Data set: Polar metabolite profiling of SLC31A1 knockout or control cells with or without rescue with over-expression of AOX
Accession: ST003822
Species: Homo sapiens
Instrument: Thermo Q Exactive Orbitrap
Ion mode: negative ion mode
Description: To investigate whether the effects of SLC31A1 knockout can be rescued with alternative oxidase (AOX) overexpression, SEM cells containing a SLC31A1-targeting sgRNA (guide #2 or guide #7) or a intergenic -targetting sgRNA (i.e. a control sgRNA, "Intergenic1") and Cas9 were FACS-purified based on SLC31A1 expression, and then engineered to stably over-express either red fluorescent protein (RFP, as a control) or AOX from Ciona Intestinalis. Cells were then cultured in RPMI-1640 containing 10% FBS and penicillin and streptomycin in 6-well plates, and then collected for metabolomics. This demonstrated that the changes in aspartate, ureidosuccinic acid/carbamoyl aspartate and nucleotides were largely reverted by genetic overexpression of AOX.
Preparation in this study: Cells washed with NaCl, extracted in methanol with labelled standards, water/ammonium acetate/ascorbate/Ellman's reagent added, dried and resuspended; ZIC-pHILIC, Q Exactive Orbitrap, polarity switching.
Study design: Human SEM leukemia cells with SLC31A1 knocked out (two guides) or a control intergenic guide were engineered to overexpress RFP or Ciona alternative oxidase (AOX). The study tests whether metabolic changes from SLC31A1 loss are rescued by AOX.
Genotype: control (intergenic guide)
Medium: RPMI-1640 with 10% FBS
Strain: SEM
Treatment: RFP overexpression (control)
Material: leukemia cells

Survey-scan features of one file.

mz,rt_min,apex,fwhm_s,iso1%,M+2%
660.721,18.39,2.4e5,29,-,-
766.689,18.39,2.2e5,15,-,-
594.748,18.39,1.9e5,21,-,-
302.891,18.39,1.8e5,27,-,-
504.756,18.39,1.7e5,18,-,-
342.884,18.39,1.7e5,20,-,-
180.952,18.39,1.7e5,26,-,-
219.961,18.39,1.3e5,24,-,-
888.627,18.39,1.2e5,24,-,-
325.868,18.39,9.9e4,18,-,-
493.785,18.39,8.5e4,18,-,-
488.783,18.41,4.3e5,20,-,-
285.875,18.41,1.0e5,18,-,-
206.912,18.42,6.6e5,27,-,-
220.945,18.42,3.4e5,23,-,-
140.940,18.42,3.0e5,30,-,-
184.930,18.42,1.8e5,26,-,-
450.788,18.42,1.5e5,17,-,-
200.942,18.42,1.4e5,24,-,-
203.929,18.42,1.3e5,23,-,-
141.974,18.42,1.3e5,23,-,-
599.751,18.42,1.1e5,8,-,-
490.781,18.42,1.1e5,18,-,-
619.749,18.42,1.1e5,15,-,-
379.834,18.42,9.7e4,18,-,-
721.691,18.42,9.0e4,8,-,-
74.968,18.42,8.6e4,21,-,-
431.833,18.42,7.0e4,15,-,-
692.671,18.42,6.7e4,17,-,-
288.875,18.42,6.6e4,15,-,-
382.819,18.44,6.9e5,18,-,-
610.724,18.44,1.0e5,18,-,-
194.908,18.45,4.5e5,21,-,-
304.870,18.45,1.3e5,16,-,-
95.986,18.47,1.6e6,26,-,-
72.970,18.47,1.1e6,26,-,-
342.826,18.47,8.0e5,18,-,-
276.854,18.47,6.8e5,18,3,20
236.861,18.47,5.9e5,17,4,22
118.958,18.47,2.5e5,27,-,-
464.764,18.47,2.4e5,15,-,-
782.663,18.47,1.7e5,23,-,-
384.817,18.47,1.5e5,16,-,-
97.984,18.47,1.2e5,26,-,-
798.636,18.47,9.8e4,15,-,-
162.948,18.47,9.6e4,30,-,-
904.600,18.47,8.5e4,21,-,-
635.722,18.47,7.3e4,8,33,-
398.793,18.49,1.8e5,17,-,-
344.824,18.49,1.5e5,15,-,-
358.800,18.49,1.4e5,15,-,-
139.976,18.50,1.3e6,27,-,-
160.950,18.50,1.0e6,27,-,-
198.906,18.50,4.7e5,21,-,-
119.002,18.50,1.9e5,27,-,-
676.697,18.50,1.4e5,20,29,-
440.804,18.50,1.3e5,18,40,-
200.904,18.50,7.3e4,18,-,-
154.916,18.52,3.5e5,20,-,-
570.730,18.52,1.8e5,18,-,-
112.988,18.60,8.9e4,9,-,-
127.004,18.65,3.1e5,72,-,-
713.705,18.70,8.7e4,24,-,-
758.701,18.72,8.0e4,14,44,-
664.744,18.75,9.4e4,20,33,-
112.988,18.75,9.2e4,8,-,-
697.731,18.77,7.6e4,26,52,-
856.680,18.80,1.6e5,29,-,-
636.761,18.85,8.9e4,29,-,-
603.773,18.85,6.8e4,26,-,-
681.758,18.88,8.2e4,24,-,-
112.988,18.88,7.4e4,5,-,-
709.740,18.88,6.8e4,28,-,-
575.790,18.90,8.7e4,12,-,-
762.724,18.90,7.1e4,25,-,-
656.757,18.90,6.9e4,34,46,-
347.887,18.92,1.6e5,24,-,-
962.646,18.93,9.3e4,28,-,-
742.725,18.93,8.1e4,29,-,-
648.770,18.93,7.9e4,24,26,-
355.873,18.95,1.9e5,30,-,-
689.744,18.95,8.8e4,25,39,-
400.869,18.96,8.0e5,31,6,2
440.861,18.96,3.3e5,34,5,-
734.738,18.96,1.4e5,23,-,-
546.825,18.96,1.2e5,21,-,-
946.673,18.96,8.3e4,23,-,-
824.730,18.96,6.7e4,20,-,-
840.707,18.98,1.5e5,23,-,-
701.753,18.98,7.0e4,22,-,-
375.869,19.00,1.6e5,36,15,-
612.801,19.00,1.1e5,22,-,-
628.774,19.01,2.0e5,34,-,-
506.833,19.01,1.7e5,30,-,-
367.883,19.01,1.5e5,24,-,-
129.020,19.35,7.4e5,62,-,-
94.993,19.40,4.6e5,59,-,-
382.819,19.44,6.8e4,31,-,-
91.022,19.53,5.1e5,152,-,-
127.004,19.66,2.4e5,8,-,-
145.015,19.76,4.3e5,16,-,-
